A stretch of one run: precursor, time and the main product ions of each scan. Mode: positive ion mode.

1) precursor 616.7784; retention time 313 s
# WEAK [<10%]
131.0514	155.0770
# MEDIUM [10-30%]
73.0186	80.0434	87.0322	144.0562	146.0731	166.0660	221.1066
# STRONG [>30%]
89.0474	102.0531	124.0630	133.0670	177.0871

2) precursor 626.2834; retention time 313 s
# WEAK [<10%]
134.0704	155.0767
# MEDIUM [10-30%]
73.0184	80.0436	87.0320	102.0534	144.0563	146.0731	166.0663	221.1071
# STRONG [>30%]
89.0474	124.0632	133.0671	177.0867

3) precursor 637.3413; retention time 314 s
# WEAK [<10%]
131.0602
# MEDIUM [10-30%]
73.0238	80.0491	87.0383	102.0606	144.0667	146.0832	155.0880	166.0780	221.1223
# STRONG [>30%]
89.0536	124.0719	133.0765	177.0997

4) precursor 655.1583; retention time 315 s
# WEAK [<10%]
131.0723	144.0794	166.0928	221.1426
# MEDIUM [10-30%]
73.0305	80.0564	87.0461	146.0964	155.1018
# STRONG [>30%]
89.0617	102.0695	124.0831	133.0885	177.1155

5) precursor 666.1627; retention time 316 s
# WEAK [<10%]
131.0724	166.0931
# MEDIUM [10-30%]
73.0302	80.0564	87.0459	102.0696	144.0794	146.0963	155.1020	221.1418
# STRONG [>30%]
89.0616	124.0829	133.0884	177.1153

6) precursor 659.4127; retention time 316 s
# WEAK [<10%]
131.0723	155.1016
# MEDIUM [10-30%]
73.0303	80.0563	87.0461	102.0697	144.0797	146.0965	166.0929	221.1422
# STRONG [>30%]
89.0617	124.0829	133.0883	177.1153

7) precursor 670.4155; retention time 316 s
# WEAK [<10%]
131.0728
# MEDIUM [10-30%]
73.0304	80.0564	87.0461	102.0696	144.0793	146.0963	155.1016	166.0928	221.1420
# STRONG [>30%]
89.0617	124.0831	133.0883	177.1153

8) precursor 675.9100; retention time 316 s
# WEAK [<10%]
131.0724	144.0795	166.0928	221.1423
# MEDIUM [10-30%]
73.0303	80.0564	87.0459	146.0966	155.1018
# STRONG [>30%]
89.0617	102.0697	124.0830	133.0884	177.1153

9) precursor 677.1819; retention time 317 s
# WEAK [<10%]
131.0745	144.0813	166.0958	221.1457
# MEDIUM [10-30%]
73.0314	80.0576	87.0471	146.0984	155.1041
# STRONG [>30%]
89.0630	102.0711	124.0847	133.0903	177.1179

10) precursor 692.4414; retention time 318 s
# WEAK [<10%]
73.0315	188.1093
# MEDIUM [10-30%]
80.0575	87.0472	102.0711	124.0846	144.0817	146.0987	155.1043	166.0950	221.1454
# STRONG [>30%]
89.0629	133.0903	177.1178

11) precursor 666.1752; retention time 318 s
# WEAK [<10%]
131.0746	144.0818	166.0948	221.1464
# MEDIUM [10-30%]
73.0312	80.0573	87.0473	146.0983	155.1042
# STRONG [>30%]
89.0628	102.0712	124.0850	133.0902	177.1178

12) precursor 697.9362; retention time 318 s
# WEAK [<10%]
131.0744	134.0939	144.0816	221.1460
# MEDIUM [10-30%]
73.0314	80.0576	87.0473	146.0984	155.1042
# STRONG [>30%]
89.0630	102.0712	124.0848	133.0903	177.1180

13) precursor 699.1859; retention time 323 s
# WEAK [<10%]
134.0916	175.0992
# MEDIUM [10-30%]
73.0307	80.0571	87.0453	102.0700	131.0724	146.0962	155.1020	221.1421
# STRONG [>30%]
89.0616	124.0830	133.0884	177.1148

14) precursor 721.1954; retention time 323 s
# WEAK [<10%]
73.0302	117.0934	134.0921
# MEDIUM [10-30%]
80.0564	87.0460	102.0693	131.0731	146.0964	155.1017	221.1426
# STRONG [>30%]
89.0618	124.0828	133.0882	177.1150

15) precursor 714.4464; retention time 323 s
# WEAK [<10%]
73.0299	134.0920	144.0800	155.1016	221.1428
# MEDIUM [10-30%]
80.0568	87.0457	146.0957	166.0910
# STRONG [>30%]
89.0617	102.0699	124.0824	133.0881	177.1154

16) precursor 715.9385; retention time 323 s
# WEAK [<10%]
117.0943	131.0725	155.1014	166.0920	221.1425
# MEDIUM [10-30%]
73.0307	80.0556	87.0459	102.0694	146.0963
# STRONG [>30%]
89.0618	124.0825	133.0885	177.1148

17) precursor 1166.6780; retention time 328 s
# WEAK [<10%]
117.0885	131.0674	144.0744	155.0961	168.1036
# MEDIUM [10-30%]
87.0427	102.0661	124.0782	146.0907	175.0929	221.1339
# STRONG [>30%]
89.0582	133.0832	177.1086

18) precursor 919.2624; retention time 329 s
# WEAK [<10%]
117.0859	131.0643	144.0708	166.0827	168.0997
# MEDIUM [10-30%]
87.0407	102.0633	124.0752	146.0875	155.0922	221.1287
# STRONG [>30%]
89.0561	133.0801	177.1043

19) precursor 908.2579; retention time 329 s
# WEAK [<10%]
117.0860	144.0705	166.0827	168.0993	175.0885
# MEDIUM [10-30%]
87.0406	102.0633	124.0753	146.0874	155.0922	221.1290
# STRONG [>30%]
89.0562	133.0801	177.1043

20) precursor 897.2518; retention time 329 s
# WEAK [<10%]
117.0857	131.0643	175.0883
# MEDIUM [10-30%]
87.0407	102.0632	144.0709	146.0871	155.0922	166.0826	221.1285
# STRONG [>30%]
89.0562	124.0752	133.0801	177.1043

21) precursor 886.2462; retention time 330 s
# WEAK [<10%]
131.0646	144.0705	166.0826	168.0995	175.0882
# MEDIUM [10-30%]
87.0408	102.0633	124.0752	146.0875	155.0923	221.1286
# STRONG [>30%]
89.0562	133.0801	177.1043

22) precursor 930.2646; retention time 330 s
# WEAK [<10%]
131.0644	144.0706	166.0824	168.0998
# MEDIUM [10-30%]
87.0406	102.0634	117.0855	124.0751	146.0872	155.0920	221.1288
# STRONG [>30%]
89.0561	133.0801	177.1043

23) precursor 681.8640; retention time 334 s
# WEAK [<10%]
155.0882	168.0951
# MEDIUM [10-30%]
73.0238	80.0495	87.0385	144.0669	146.0836	166.0784	221.1230
# STRONG [>30%]
89.0539	102.0608	124.0722	133.0767	177.0999

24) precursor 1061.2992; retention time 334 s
# WEAK [<10%]
87.0388	117.0828	175.0852
# MEDIUM [10-30%]
124.0721	144.0673	146.0839	166.0785	188.0904	210.1009	221.1227	232.1132
# STRONG [>30%]
89.0541	133.0767	177.0999

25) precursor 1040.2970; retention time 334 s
# WEAK [<10%]
87.0387	117.0823	131.0618	567.2595
# MEDIUM [10-30%]
124.0720	144.0673	146.0837	166.0789	188.0907	221.1237	232.1124
# STRONG [>30%]
89.0538	133.0768	177.1000

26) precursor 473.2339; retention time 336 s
# WEAK [<10%]
135.1097	147.1097	163.1406	175.1382	195.1309	207.1276	215.1693	247.1554	261.1725
# MEDIUM [10-30%]
149.1248	161.1253	275.1868
# STRONG [>30%]
357.2609	358.2640

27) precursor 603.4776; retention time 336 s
# WEAK [<10%]
166.0813
# MEDIUM [10-30%]
73.0250	80.0510	87.0403	144.0698	146.0865	221.1271	299.1238	484.1715
# STRONG [>30%]
89.0556	102.0624	124.0745	133.0795	177.1037

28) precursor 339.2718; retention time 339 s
# WEAK [<10%]
149.0986	166.0969	180.1395	191.1108	205.1229	321.2613
# MEDIUM [10-30%]
137.0980	175.1134	177.0943	189.0922	240.2355	283.1714
# STRONG [>30%]
165.0931	203.1089

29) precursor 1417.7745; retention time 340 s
# WEAK [<10%]
89.0581	133.0872	177.1139	299.1431	359.2899	376.2982	397.2703	517.2224	767.5993	865.5623
# MEDIUM [10-30%]
358.2907	375.2939	473.2696
# STRONG [>30%]
357.2824

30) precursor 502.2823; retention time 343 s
# WEAK [<10%]
123.0407	123.0784	124.0777	181.0802	184.0726	230.1126	258.1075	287.1342	349.2712	371.1898
# MEDIUM [10-30%]
275.1331	286.1241	344.1996
# STRONG [>30%]
343.1954

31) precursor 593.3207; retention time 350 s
# WEAK [<10%]
89.0579	115.0727	124.0741	133.0829	301.1489	302.1513	304.1680	345.1681	468.2396
# MEDIUM [10-30%]
181.1017	343.1585	344.1648
# STRONG [>30%]
180.0981	303.1640

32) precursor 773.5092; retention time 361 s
# WEAK [<10%]
133.0878	145.1031	266.1060	299.2050	305.2310	333.2256	352.2408	371.2548
# MEDIUM [10-30%]
324.2442	370.2508	387.2586
# STRONG [>30%]
323.2417	351.2364	369.2476

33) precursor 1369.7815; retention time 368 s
# WEAK [<10%]
249.1878	323.2765	324.2789	342.2897	361.3039	699.5749	700.5791	717.5854	718.5953
# MEDIUM [10-30%]
341.2871	360.3020
# STRONG [>30%]
359.2984

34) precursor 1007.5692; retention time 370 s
# WEAK [<10%]
471.3513	554.3153
# MEDIUM [10-30%]
553.3129
# STRONG [>30%]
551.3098	552.3146

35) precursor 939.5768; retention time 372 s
# WEAK [<10%]
371.2632	454.3459	471.3529	553.3134
# MEDIUM [10-30%]
453.3430
# STRONG [>30%]
551.3107	552.3132

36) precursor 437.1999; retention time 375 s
# WEAK [<10%]
93.0700	97.0654	123.0448	123.0796	137.0668	151.0741	181.0878	249.1128	251.1266	267.1259	435.2140	435.2768
# MEDIUM [10-30%]
165.0928
# STRONG [>30%]
437.1989

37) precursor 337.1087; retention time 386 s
# WEAK [<10%]
121.0634	125.0605	126.0251	131.0858	157.0185	175.0311	209.0803	237.0837	335.1881	335.2259
# MEDIUM [10-30%]
123.0415	123.0816	277.1448
# STRONG [>30%]
337.1115

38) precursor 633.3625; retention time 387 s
# MEDIUM [10-30%]
123.0437	123.0816	130.0871	133.0859	137.0587	144.1019	181.0846	197.0809	211.0938	251.1278	271.1215	337.1091	631.3295
# STRONG [>30%]
633.3647

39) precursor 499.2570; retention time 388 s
# STRONG [>30%]
97.0663	123.0436	123.0800	139.0752	177.0887	181.0869	195.1000	209.0830	223.0978	237.1135	255.1226	267.1218	281.1384	437.3131

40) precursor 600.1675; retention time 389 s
# WEAK [<10%]
123.0438	197.0812	295.0765	600.1673
# MEDIUM [10-30%]
209.0817	266.0774	278.0744	411.1382	454.1262	455.1307	456.1239
# STRONG [>30%]
294.0719	410.1353	412.1341

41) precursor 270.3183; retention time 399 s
# WEAK [<10%]
95.0864	102.1289	105.0732	107.0871	111.0824	123.0798	137.0966	139.0060	151.1153	157.0225	184.2075	187.2265
# STRONG [>30%]
186.2242	270.3188

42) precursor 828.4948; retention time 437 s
# MEDIUM [10-30%]
123.0437	137.0586	197.0794	209.0785	237.1116	619.3298	655.4264	673.4282	811.4918
# STRONG [>30%]
463.2724	618.3257	825.5615	826.5635	828.4928

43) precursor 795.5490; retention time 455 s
# WEAK [<10%]
97.0663	123.0429	137.0588	195.1020	197.0782	209.0781	223.0969	237.1080	251.1270	267.1224	323.2581	415.1975	793.3922
# STRONG [>30%]
795.5494

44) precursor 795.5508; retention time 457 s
# WEAK [<10%]
123.0425	123.0814	137.0596	181.0853	193.0872	195.0990	197.0807	209.0801	237.1115	255.1242	311.1483	415.1943	793.4091
# STRONG [>30%]
795.5499

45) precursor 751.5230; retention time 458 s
# WEAK [<10%]
123.0424	137.0593	177.1138	181.0859	195.1012	197.0798	209.0797	211.0985	237.1109	255.1230	295.1519	323.1519	403.1942
# STRONG [>30%]
751.5236

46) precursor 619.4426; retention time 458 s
# WEAK [<10%]
123.0433	181.0836	271.1204	329.1610	351.9678	393.9768	413.9797	455.9947	475.9961	477.9934	540.0095	558.0183	617.4126
# STRONG [>30%]
619.4439

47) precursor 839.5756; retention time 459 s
# WEAK [<10%]
123.0428	137.0576	181.0862	195.0991	197.0794	209.0860	237.1121	253.1088	255.1240	329.1597	403.1972	425.2150	837.4338
# STRONG [>30%]
839.5754

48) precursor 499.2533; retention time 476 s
# STRONG [>30%]
123.0432	137.0582	169.0877	179.0667	179.1060	181.0849	195.1010	197.0806	209.0785	223.0939	237.1118	253.1052	255.1218	497.3246

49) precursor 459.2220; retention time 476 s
# WEAK [<10%]
137.0574	177.0932	179.1101	181.0833	193.0843	195.1001	197.0773	237.1115
# MEDIUM [10-30%]
109.1015	123.0430	123.0807	255.1224
# STRONG [>30%]
165.0915	457.3537

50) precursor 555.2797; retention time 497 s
# STRONG [>30%]
123.0426	123.0806	137.0570	177.0909	181.0845	197.0793	209.0798	223.0966	237.1103	295.1196	295.1525	309.1333	311.1447	329.1579

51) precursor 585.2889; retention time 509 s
# MEDIUM [10-30%]
123.0419	137.0581	181.0846	195.0987	197.0796	209.0793	237.1112	255.1197	267.1220	295.1511	323.1493	329.1597	341.1560
# STRONG [>30%]
583.3951

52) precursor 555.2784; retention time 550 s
# STRONG [>30%]
123.0421	123.0801	137.0574	181.0842	193.0836	195.0981	197.0777	209.0781	237.1103	251.1259	253.1032	295.1161	295.1515	552.6323

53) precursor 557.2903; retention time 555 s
# STRONG [>30%]
123.0414	123.0797	181.0826	195.0997	197.0780	209.0776	235.1293	237.1087	251.1270	255.1210	267.1218	295.1535	313.1638	557.2935

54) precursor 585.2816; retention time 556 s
# WEAK [<10%]
255.1214	267.1217	281.1365	302.1553
# MEDIUM [10-30%]
123.0412	137.0578	181.0843	197.0775	209.0769	237.1103	300.1429	301.1548	329.1566
# STRONG [>30%]
299.1389

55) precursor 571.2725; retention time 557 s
# STRONG [>30%]
123.0419	123.0801	137.0569	181.0829	195.0973	197.0790	209.0804	237.1137	251.1260	255.1188	267.1207	313.1616	325.1632	329.1578

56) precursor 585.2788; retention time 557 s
# WEAK [<10%]
123.0413	137.0577	179.0678	181.0832	183.0622	195.1005	197.0788	209.0785	267.1204	295.1513	329.1568
# MEDIUM [10-30%]
300.1429	301.1550
# STRONG [>30%]
299.1391

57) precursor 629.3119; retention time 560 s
# STRONG [>30%]
123.0415	137.0574	181.0836	183.0636	195.0993	197.0790	209.0785	237.1085	253.1053	255.1196	323.1464	325.1627	329.1558	341.1555

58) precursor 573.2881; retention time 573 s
# STRONG [>30%]
123.0422	123.0821	137.0574	181.0826	193.0830	195.0978	197.0793	209.0775	237.1089	253.1410	255.1210	311.1481	329.1574	571.4703

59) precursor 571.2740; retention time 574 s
# STRONG [>30%]
123.0421	137.0582	181.0833	183.0622	195.1009	197.0789	209.0778	237.1093	255.1205	267.1203	311.1461	325.1608	329.1587	569.2939

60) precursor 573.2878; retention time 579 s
# STRONG [>30%]
123.0414	123.0810	137.0565	181.0835	195.1002	197.0793	209.0786	237.1087	253.1391	255.1199	267.1180	313.1595	329.1580	571.4698

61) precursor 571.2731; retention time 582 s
# STRONG [>30%]
123.0409	123.0800	137.0578	181.0839	195.0993	197.0784	209.0790	237.1103	255.1179	267.1200	311.1465	313.1622	325.1626	329.1561

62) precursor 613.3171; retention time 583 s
# STRONG [>30%]
123.0422	137.0573	181.0844	195.0986	197.0776	209.0786	235.1350	237.1119	251.1268	255.1208	295.1519	311.1443	323.1483	329.1569

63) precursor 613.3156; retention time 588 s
# STRONG [>30%]
123.0411	137.0577	181.0842	195.1001	197.0784	209.0781	237.1100	255.1210	295.1510	311.1488	323.1459	329.1570	341.1573	369.1869

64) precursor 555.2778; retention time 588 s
# STRONG [>30%]
123.0417	123.0810	137.0579	181.0829	195.0972	197.0789	209.0769	223.0921	237.1089	295.1534	311.1494	313.1627	551.6318	552.6364

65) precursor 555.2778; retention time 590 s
# STRONG [>30%]
123.0416	123.0800	137.0569	181.0846	195.1002	209.0788	237.1109	255.1204	267.1187	295.1149	311.1440	313.1624	552.6356	553.2971

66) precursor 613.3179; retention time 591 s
# STRONG [>30%]
123.0419	137.0571	181.0842	193.0838	195.1001	197.0770	209.0770	237.1105	255.1199	295.1523	311.1487	313.1620	329.1566	341.1591

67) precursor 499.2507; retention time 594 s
# MEDIUM [10-30%]
499.2450
# STRONG [>30%]
123.0416	123.0801	137.0579	179.0691	181.0821	195.0995	197.0794	223.0951	237.1092	251.1245	253.1037	255.1200	295.1525

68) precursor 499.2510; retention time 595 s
# STRONG [>30%]
123.0420	123.0804	137.0583	177.0898	179.0669	181.0837	193.0845	195.0990	197.0792	209.0783	237.1099	251.1246	255.1201	295.1523

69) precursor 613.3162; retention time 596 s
# MEDIUM [10-30%]
311.1472	341.1569
# STRONG [>30%]
123.0415	137.0567	181.0822	195.0984	209.0785	237.1101	251.1246	255.1206	295.1529	309.1339	313.1621	329.1573

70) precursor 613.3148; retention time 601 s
# STRONG [>30%]
123.0419	137.0569	181.0835	195.0989	197.0782	209.0782	237.1103	295.1510	311.1484	313.1619	323.1460	329.1574	341.1585	369.1908

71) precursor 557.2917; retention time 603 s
# STRONG [>30%]
123.0419	123.0809	137.0570	181.0847	193.0844	195.0982	209.0790	223.0943	235.1301	237.1101	255.1198	295.1524	311.1476	555.2751

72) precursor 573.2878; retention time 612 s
# STRONG [>30%]
123.0427	123.0804	137.0572	181.0840	195.0992	197.0792	209.0797	237.1091	251.1273	255.1194	267.1192	313.1614	329.1569	571.4714

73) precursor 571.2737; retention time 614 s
# STRONG [>30%]
97.0656	123.0412	137.0572	181.0836	195.1001	197.0782	237.1097	253.1038	255.1200	267.1200	295.1512	311.1458	313.1621	329.1573

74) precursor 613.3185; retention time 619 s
# STRONG [>30%]
123.0420	123.0808	181.0831	193.0841	195.0991	197.0789	209.0781	237.1105	255.1199	295.1502	311.1473	329.1573	341.1565	611.3378

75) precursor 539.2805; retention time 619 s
# MEDIUM [10-30%]
123.1180	193.0823	267.1210	279.1200
# STRONG [>30%]
123.0409	123.0807	137.0580	181.0843	195.0996	209.0779	237.1088	251.1265	282.2791	295.1522

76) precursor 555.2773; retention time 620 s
# STRONG [>30%]
123.0419	123.0796	137.0575	181.0829	195.0996	197.0799	209.0784	223.0931	237.1093	253.1039	295.1131	295.1510	311.1462	552.6352

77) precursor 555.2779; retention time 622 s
# STRONG [>30%]
123.0418	123.0805	137.0568	181.0841	193.0828	195.0991	197.0791	209.0780	223.0924	237.1087	251.1254	255.1209	295.1505	552.6361

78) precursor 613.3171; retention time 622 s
# STRONG [>30%]
123.0410	123.0805	181.0837	183.0629	195.1000	197.0795	237.1102	253.1051	255.1209	295.1506	311.1474	325.1613	329.1559	611.3323

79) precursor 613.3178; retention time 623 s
# STRONG [>30%]
123.0419	123.0812	137.0560	181.0830	193.0839	195.0993	209.0788	235.1310	237.1095	255.1211	295.1528	311.1456	329.1566	341.1556

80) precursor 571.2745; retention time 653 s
# STRONG [>30%]
123.0412	123.0806	124.0870	137.0581	137.0948	181.0846	195.0997	197.0775	209.0763	237.1120	255.1190	267.1203	295.1536	329.1559

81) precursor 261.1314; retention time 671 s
# WEAK [<10%]
95.0868	97.0661	113.0593	119.0882	123.1176	135.0799
# MEDIUM [10-30%]
123.0805	137.0948	205.1214	259.1156
# STRONG [>30%]
261.1311

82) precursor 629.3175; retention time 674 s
# MEDIUM [10-30%]
97.0655	137.0578	209.0781	325.1648	341.1561
# STRONG [>30%]
123.0427	123.0809	124.0868	181.0848	197.0782	237.1119	255.1203	313.1600	329.1566

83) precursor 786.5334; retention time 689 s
# WEAK [<10%]
387.1980	439.2020
# MEDIUM [10-30%]
123.0416	123.0814	255.1207	496.2717	552.3305	608.3929	664.4564
# STRONG [>30%]
124.0872	495.2662	551.3289	607.3902	663.4547

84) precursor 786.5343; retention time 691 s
# WEAK [<10%]
123.0421	237.1115	255.1220	385.1824
# MEDIUM [10-30%]
125.0912	496.2716	552.3352	608.3958	664.4581
# STRONG [>30%]
124.0868	495.2671	551.3292	607.3925	663.4551

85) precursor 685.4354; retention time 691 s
# WEAK [<10%]
123.0415	123.0799	137.0588	181.0833	183.0642	195.0993	197.0774	209.0802	237.1113	255.1201	329.1584	385.1873	683.5949
# STRONG [>30%]
685.4371

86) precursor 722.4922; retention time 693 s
# WEAK [<10%]
137.0579	181.0849	197.0790	255.1171
# MEDIUM [10-30%]
439.2022	496.2716	685.4395
# STRONG [>30%]
495.2678	551.3291	552.3319	607.3913	608.3951	663.4516	664.4584

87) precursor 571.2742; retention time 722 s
# STRONG [>30%]
123.0418	137.0585	181.0845	193.0850	195.0995	197.0789	209.0793	237.1085	251.1264	255.1202	267.1209	295.1532	329.1571	569.2890

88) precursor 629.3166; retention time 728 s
# STRONG [>30%]
123.0424	137.0575	181.0833	197.0785	209.0780	237.1099	253.1048	255.1213	295.1531	311.1473	313.1620	325.1615	329.1577	341.1597

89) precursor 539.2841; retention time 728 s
# MEDIUM [10-30%]
137.0568	209.0796	235.1314	295.1154	537.2739
# STRONG [>30%]
123.0410	181.0848	193.0842	195.0991	197.0779	223.0951	237.1107	251.1236	282.2797

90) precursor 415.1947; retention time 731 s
# MEDIUM [10-30%]
123.0813	179.1060	181.0836	183.0627	197.0800	207.0998	251.0888	267.1199	283.1119	415.1922
# STRONG [>30%]
123.0413	209.0791	223.0950	255.1205

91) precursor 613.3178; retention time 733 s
# STRONG [>30%]
123.0422	137.0573	181.0835	195.0983	197.0791	209.0781	237.1102	255.1188	295.1511	311.1468	313.1624	329.1578	341.1559	369.1877

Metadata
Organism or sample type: Homo sapiens
Acquired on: maXis
Material: feces (swab extract)
Method: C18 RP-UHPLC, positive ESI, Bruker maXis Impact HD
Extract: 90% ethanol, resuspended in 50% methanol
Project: feeding study
